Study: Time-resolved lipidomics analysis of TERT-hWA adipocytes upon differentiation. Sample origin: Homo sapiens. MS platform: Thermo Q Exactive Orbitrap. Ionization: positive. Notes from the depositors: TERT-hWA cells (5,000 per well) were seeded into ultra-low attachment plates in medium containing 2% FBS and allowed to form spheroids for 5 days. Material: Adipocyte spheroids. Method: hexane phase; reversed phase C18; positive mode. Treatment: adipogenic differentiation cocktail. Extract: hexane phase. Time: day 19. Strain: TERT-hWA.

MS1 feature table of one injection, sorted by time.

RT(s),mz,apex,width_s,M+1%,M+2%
1521,317.194,4.9e4,116,-,-
1521,280.176,4.1e4,29,-,-
1521,315.150,3.9e4,19,-,-
1523,295.116,5.0e4,21,-,-
1523,504.347,4.8e4,19,-,-
1523,271.189,4.7e4,122,-,-
1523,497.831,4.5e4,32,-,-
1526,309.168,4.5e4,79,-,-
1526,300.254,3.9e4,19,-,-
1526,567.574,3.9e4,16,-,-
1534,936.897,6.1e4,19,-,-
1534,258.170,4.8e4,202,-,-
1534,349.237,4.5e4,29,-,-
1534,322.223,4.0e4,21,-,-
1534,358.251,3.8e4,16,-,-
1536,520.437,4.4e4,11,-,-
1536,507.860,4.3e4,48,-,-
1539,257.100,5.6e4,201,-,-
1539,284.222,5.0e4,56,-,-
1539,488.396,4.2e4,37,-,-
1539,519.361,3.8e4,29,-,-
1542,402.358,4.6e4,24,-,-
1544,818.782,5.1e4,85,-,-
1544,672.778,4.7e4,48,-,-
1544,330.170,4.4e4,45,-,-
1550,389.112,3.8e4,19,-,-
1552,309.168,4.7e4,50,-,-
1552,832.242,4.4e4,34,-,-
1552,356.389,4.3e4,32,-,-
1552,702.537,3.9e4,29,-,-
1552,286.274,3.6e4,27,-,-
1555,385.154,5.4e4,237,-,-
1555,406.786,4.8e4,64,-,-
1558,583.378,4.8e4,37,-,-
1558,585.450,4.5e4,42,-,-
1558,631.810,4.5e4,98,-,-
1560,602.851,6.9e4,241,-,-
1560,670.838,5.1e4,87,-,-
1563,612.880,7.0e4,253,-,-
1563,752.792,5.0e4,21,-,-
1563,368.425,4.4e4,11,-,-
1563,853.726,4.0e4,48,-,-
1566,429.844,5.9e4,246,-,-
1568,332.332,5.0e4,103,-,-
1568,369.189,4.4e4,24,-,-
1568,761.221,4.0e4,26,-,-
1568,309.131,3.5e4,21,-,-
1571,674.775,4.2e4,26,-,-
1574,470.813,7.7e4,637,-,-
1574,378.213,5.1e4,106,-,-
1574,592.821,4.2e4,18,-,-
1576,339.142,4.5e4,79,-,-
1579,352.234,5.4e4,106,-,-
1579,429.320,4.6e4,45,-,-
1579,256.080,4.1e4,37,-,-
1579,286.274,3.7e4,34,-,-
1581,337.235,8.4e4,631,-,-
1581,462.147,7.3e4,172,-,-
1581,304.300,5.2e4,175,-,-
1581,291.194,4.4e4,61,-,-
1581,365.346,4.1e4,24,-,-
1581,408.332,3.8e4,26,-,-
1584,323.147,5.1e4,217,-,-
1587,330.264,4.6e4,69,-,-
1589,402.358,5.1e4,40,-,-
1595,270.112,4.5e4,21,-,-
1597,513.372,7.7e4,569,-,-
1597,281.211,4.4e4,26,-,-
1597,585.376,4.3e4,18,-,-
1600,385.776,7.1e4,642,-,-
1600,277.178,6.0e4,239,-,-
1600,341.930,5.5e4,217,-,-
1602,583.378,6.0e4,55,-,-
1605,555.466,5.0e4,71,-,-
1605,310.200,5.0e4,42,-,-
1605,853.727,3.8e4,26,-,-
1608,700.256,1.0e5,781,-,-
1608,286.202,5.4e4,223,-,-
1608,300.217,5.1e4,124,-,-
1610,371.101,6.0e4,232,-,-
1610,463.131,5.7e4,435,-,-
1610,538.145,4.7e4,98,-,-
1616,447.347,2.9e5,655,30,-
1616,524.835,6.1e4,92,-,-
1616,761.221,5.7e4,39,-,-
1616,297.131,5.3e4,206,-,-
1618,478.390,2.4e5,717,-,-
1618,772.275,7.5e4,725,-,-
1618,289.178,6.0e4,585,-,-
1618,283.176,5.9e4,399,-,-
1618,821.744,4.4e4,26,-,-
1618,391.258,4.3e4,48,-,-
1621,647.460,3.0e5,714,50,-
1621,263.685,8.9e4,195,-,-
1621,327.178,5.0e4,21,-,-
1621,483.866,4.8e4,71,-,-
1621,832.241,4.4e4,61,-,-
1624,315.253,1.3e5,728,-,-
1624,311.220,5.7e4,288,-,-
1624,278.269,4.8e4,79,-,-
1626,331.203,3.0e5,661,33,-
1626,256.851,1.3e5,208,-,-
1626,322.869,9.0e4,246,-,-
1626,516.427,6.7e4,542,-,-
1626,320.207,4.9e4,42,-,-
1626,458.844,4.8e4,58,-,-
1626,304.300,4.3e4,24,-,-
1626,288.254,4.2e4,21,-,-
1629,351.912,2.1e5,140,-,-
1629,293.210,7.1e4,642,-,-
1629,519.361,5.5e4,79,-,-
1629,774.274,4.3e4,18,-,-
1629,365.346,4.3e4,37,-,-
1631,393.290,1.7e5,219,-,-
1631,439.383,1.6e5,1117,-,-
1631,281.248,1.1e5,1012,-,-
1631,594.602,6.7e4,550,-,-
1631,419.352,6.1e4,177,-,-
1631,666.688,6.0e4,358,-,-
1631,751.563,5.1e4,122,-,-
1631,377.269,4.9e4,90,-,-
1631,701.256,4.8e4,87,-,-
1631,257.211,4.7e4,50,-,-
1631,555.177,4.5e4,45,-,-
1631,387.136,4.1e4,16,-,-
1634,385.274,3.0e5,849,-,-
1634,475.415,2.0e5,438,-,-
1634,773.276,5.3e4,177,-,-
1634,254.824,5.0e4,47,-,-
1637,548.877,6.2e4,108,-,-
1637,334.479,6.1e4,24,-,-
1637,553.198,5.4e4,114,-,-
1637,305.172,4.8e4,71,-,-
1637,281.211,4.6e4,18,-,-
1639,433.332,1.4e5,634,-,-
1639,281.843,8.5e4,180,-,-
1639,321.241,7.4e4,558,-,-
1639,297.279,5.6e4,200,-,-
1639,361.856,5.3e4,272,-,-
1642,492.442,1.8e5,345,-,-
1642,320.872,1.3e5,219,-,-
1642,336.568,8.4e4,304,-,-
1642,476.419,7.8e4,356,-,-
1642,497.398,6.0e4,114,-,-
1642,295.263,4.8e4,42,-,-
1642,498.401,4.4e4,16,-,-
1642,391.311,3.8e4,24,-,-
1645,546.343,1.5e5,808,-,-
1645,264.910,8.5e4,377,-,-
1645,299.258,7.7e4,728,-,-
1645,527.867,7.4e4,87,-,-
1645,262.165,7.0e4,663,-,-
1645,541.451,6.9e4,446,-,-
1645,263.935,6.5e4,40,-,-
1647,287.962,8.7e4,456,-,-
1647,326.269,6.9e4,637,-,-
1647,290.160,5.7e4,95,-,-
1647,567.574,5.4e4,143,-,-
1647,585.376,5.3e4,58,-,-
1647,823.759,4.7e4,19,-,-
1647,291.194,4.2e4,16,-,-
1650,297.243,2.6e5,988,23,-
1650,328.012,2.2e5,669,-,-
1650,445.637,1.7e5,150,-,-
1650,363.172,1.3e5,725,-,-
1650,548.376,9.6e4,235,-,-
1650,479.394,8.5e4,714,-,-
1650,332.006,7.9e4,629,-,-
1650,388.859,7.7e4,403,-,-
1650,456.847,7.5e4,411,-,-
1650,332.897,6.8e4,387,-,-
1650,485.360,6.4e4,214,-,-
1650,325.292,5.2e4,113,-,-
1650,282.280,4.5e4,21,-,-
1653,273.185,2.5e5,712,-,-
1653,262.913,2.2e5,372,-,-
1653,612.183,2.1e5,779,-,-
1653,372.320,1.5e5,714,-,-
1653,319.225,1.4e5,661,-,-
1653,646.460,8.4e4,401,-,-
1653,277.142,7.9e4,650,-,-
1653,405.849,6.8e4,195,-,-
1653,285.298,6.7e4,639,-,-
1653,389.346,6.2e4,248,-,-
1653,832.242,5.7e4,21,-,-
1653,277.178,5.4e4,303,-,-
1653,500.244,5.3e4,95,-,-
1653,330.264,4.6e4,42,-,-
1653,258.207,4.0e4,18,-,-
1655,294.155,1.5e5,722,-,-
1655,363.253,1.4e5,658,-,-
1655,279.232,1.4e5,970,-,-
1655,400.234,7.9e4,671,-,-
1655,366.253,7.8e4,187,-,-
1655,557.446,6.6e4,655,-,-
1655,334.837,6.4e4,419,-,-
1655,264.853,5.8e4,148,-,-
1655,876.801,5.2e4,116,-,-
1658,283.840,7.4e4,217,-,-
1658,256.821,6.4e4,135,-,-
1661,310.223,1.3e5,1125,-,-
1661,406.786,6.7e4,282,-,-
1661,378.831,6.2e4,150,-,-
1661,336.202,6.1e4,430,-,-
1661,415.878,6.0e4,267,-,-
1661,493.445,6.0e4,187,-,-
1661,385.154,4.8e4,45,-,-
1661,702.537,4.6e4,24,-,-
1663,459.303,2.0e5,790,-,-
1663,255.159,2.0e5,776,-,-
1663,414.313,1.8e5,720,-,-
1663,420.320,1.7e5,639,-,-
1663,699.257,1.6e5,722,-,-
1663,272.186,1.5e5,722,-,-
1663,600.469,1.4e5,741,-,-
1663,428.199,1.1e5,730,-,-
1663,513.420,7.8e4,706,-,-
1663,274.165,7.2e4,588,-,-
1663,287.147,4.7e4,19,-,-
1663,362.216,4.0e4,19,-,-
1666,255.232,1.7e5,991,-,-
1666,314.196,1.5e5,663,-,-
1666,356.279,1.4e5,728,-,-
1666,335.221,1.1e5,720,-,-
1666,497.425,7.7e4,787,-,-
1666,504.348,7.5e4,301,77,-
1666,352.234,5.8e4,308,-,-
1666,274.189,5.6e4,222,-,-
1666,326.342,5.2e4,325,-,-
1666,334.479,4.8e4,55,-,-
1666,308.862,4.7e4,40,-,-
1669,289.932,1.6e5,287,-,-
1669,445.971,1.3e5,193,68,-
1669,357.919,7.9e4,414,-,-
1669,462.147,7.8e4,327,-,-
1669,380.827,5.6e4,127,-,-
1669,488.396,5.3e4,142,-,-
1669,295.116,5.2e4,288,-,-
1669,338.342,5.0e4,106,-,-
1669,432.281,4.5e4,26,-,-
1669,285.206,3.9e4,19,-,-
1671,330.170,6.1e4,198,-,-
1671,422.290,6.0e4,307,-,-
1671,379.253,4.9e4,95,-,-
1671,304.300,4.9e4,40,-,-
1671,563.822,3.9e4,24,-,-
1676,667.951,6.4e4,127,-,-
1676,458.844,4.7e4,11,-,-
1679,531.478,8.8e4,451,-,-
1679,258.170,6.4e4,143,-,-
1679,362.759,6.3e4,421,-,-
1679,407.846,4.3e4,32,-,-
1682,399.230,2.5e5,795,-,-
1682,512.416,2.4e5,1222,-,-
1682,347.890,1.2e5,222,-,-
1684,403.233,1.2e5,991,-,-
1684,411.173,1.2e5,655,-,-
1684,668.453,5.4e4,58,-,-
1684,267.269,4.8e4,37,-,-
1684,601.472,4.5e4,24,-,-
1687,296.207,9.2e4,1203,-,-
1687,613.184,8.5e4,704,-,-
1687,470.246,8.2e4,722,-,-
1687,390.856,5.3e4,161,-,-
1687,583.379,5.2e4,29,-,-
1687,536.804,5.0e4,24,-,-
1687,444.878,4.8e4,66,-,-
1687,369.298,4.7e4,40,-,-
1687,307.189,4.6e4,16,-,-
1690,570.458,2.4e5,1314,-,-
1690,493.409,1.5e5,712,-,-
1690,278.132,6.9e4,443,-,-
1690,754.338,5.8e4,185,-,-
1690,281.211,5.7e4,50,-,-
1690,588.553,4.4e4,13,-,-
1690,341.094,4.1e4,32,-,-
1692,265.217,1.4e5,712,-,-
1692,365.919,1.2e5,195,-,-
1692,332.840,6.5e4,570,-,-
1692,316.212,5.4e4,158,-,-
1692,320.207,4.2e4,40,-,-
1692,300.254,4.1e4,13,-,-
1695,274.202,6.7e4,596,-,-
1695,276.217,6.3e4,582,-,-
1695,377.269,5.4e4,42,-,-
1695,402.358,5.2e4,66,-,-
1695,295.263,4.4e4,37,-,-
1695,261.222,3.9e4,16,-,-
1698,584.474,1.3e5,1074,-,-
1698,281.165,1.1e5,658,-,-
1698,386.919,7.9e4,253,-,-
1698,368.292,6.2e4,509,-,-
1698,362.227,5.7e4,161,-,-
1698,300.217,5.2e4,39,-,-
1698,280.176,4.8e4,11,-,-
1698,263.164,4.5e4,37,-,-
1700,251.127,9.3e4,714,-,-
1700,278.269,5.5e4,76,-,-
1700,336.903,4.8e4,45,-,-
1700,483.866,4.1e4,34,-,-
1700,389.112,4.1e4,42,-,-
1703,257.191,9.8e4,806,-,-
1703,668.454,5.0e4,16,-,-
1703,458.844,4.5e4,34,-,-
1703,702.537,4.5e4,16,-,-
1703,391.258,4.4e4,82,-,-
1703,279.194,4.3e4,21,-,-
1703,343.173,4.0e4,24,-,-
1706,260.194,9.1e4,658,-,-
1706,363.231,5.9e4,132,-,-
1708,338.269,1.2e5,456,-,-
1708,285.243,8.5e4,854,-,-
1708,460.306,7.2e4,701,-,-
1708,311.295,5.5e4,134,-,-
1708,266.850,5.3e4,206,-,-
1708,551.515,4.9e4,21,-,-
1708,328.248,4.3e4,21,-,-
1708,519.360,4.3e4,29,-,-
1711,371.163,7.4e4,448,-,-
1711,334.186,6.2e4,539,-,-
1711,257.175,5.4e4,53,-,-
1711,293.869,5.1e4,145,-,-
1713,330.009,2.1e5,720,-,-
1713,626.237,8.7e4,733,-,-
1713,271.190,4.9e4,177,-,-
1713,577.539,4.3e4,37,-,-
1716,265.180,1.0e5,787,-,-
1716,317.305,6.8e4,582,-,-
1716,332.331,4.8e4,148,-,-
1716,497.831,4.2e4,18,-,-
1719,291.872,7.5e4,544,-,-
1719,303.290,7.3e4,629,-,-
1719,520.437,6.4e4,280,-,-
1719,304.176,5.5e4,480,-,-
1719,304.300,5.1e4,26,-,-
1719,280.176,4.0e4,11,-,-
1721,251.201,1.4e5,725,-,-
1721,357.147,9.3e4,382,-,-
1721,320.243,5.8e4,404,-,-
1721,368.265,5.5e4,208,-,-
1721,832.242,4.7e4,45,-,-
1724,324.238,4.0e4,34,-,-
1727,750.559,9.9e4,784,-,-
1727,269.174,9.2e4,822,-,-
1727,288.254,4.5e4,24,-,-
1727,585.477,4.4e4,26,-,-
1727,560.522,4.2e4,29,-,-
1729,253.180,1.4e5,730,-,-
1729,318.191,9.6e4,999,-,-
1729,644.495,8.9e4,733,-,-
1732,538.145,5.7e4,82,-,-
1732,356.389,5.0e4,127,-,-
1732,364.234,4.6e4,32,-,-
1732,470.333,4.4e4,21,-,-
1734,316.212,5.6e4,153,-,-
1734,701.256,4.5e4,114,-,-
1734,385.184,3.9e4,40,-,-
1734,291.194,3.8e4,16,-,-
1737,370.129,1.3e5,655,-,-
1737,349.237,5.6e4,187,-,-
1737,548.876,5.3e4,37,-,-
1737,374.327,4.5e4,53,-,-
1737,369.189,4.5e4,24,-,-
1737,338.342,4.4e4,61,-,-
1737,282.279,4.0e4,24,-,-
1740,263.685,6.4e4,26,-,-
1740,268.199,5.7e4,410,-,-
1740,307.189,4.5e4,40,-,-
1742,301.901,1.2e5,650,-,-
1742,380.280,1.2e5,663,-,-
1745,497.398,6.7e4,290,-,-
1745,355.282,6.5e4,119,-,-
1745,434.781,6.3e4,312,-,-
1745,389.346,5.8e4,237,-,-
1745,773.276,5.1e4,58,-,-
1745,568.326,4.8e4,37,-,-
1748,366.264,1.0e5,722,-,-
1748,368.425,3.8e4,26,-,-
1750,384.208,1.1e5,666,-,-
1750,415.317,5.2e4,246,-,-
1750,478.927,4.4e4,18,-,-
1750,369.298,4.3e4,40,-,-
1753,765.578,1.6e5,730,-,-
1753,260.150,5.9e4,419,-,-
1753,500.244,4.7e4,32,-,-
1753,309.131,4.6e4,13,-,-
1756,330.264,5.1e4,79,-,-
1756,432.281,4.8e4,95,-,-
1758,751.563,5.4e4,156,-,-
1758,464.293,5.1e4,135,-,-
1758,419.352,4.8e4,98,-,-
1761,256.264,1.4e5,798,-,-
1761,272.150,1.3e5,661,-,-
1761,450.358,1.2e5,585,-,-
1761,562.521,9.3e4,602,-,-
1761,319.285,6.0e4,563,-,-
1761,483.866,5.6e4,34,-,-
1761,493.894,5.2e4,16,-,-
1761,402.358,5.2e4,16,-,-
1761,377.269,4.6e4,71,-,-
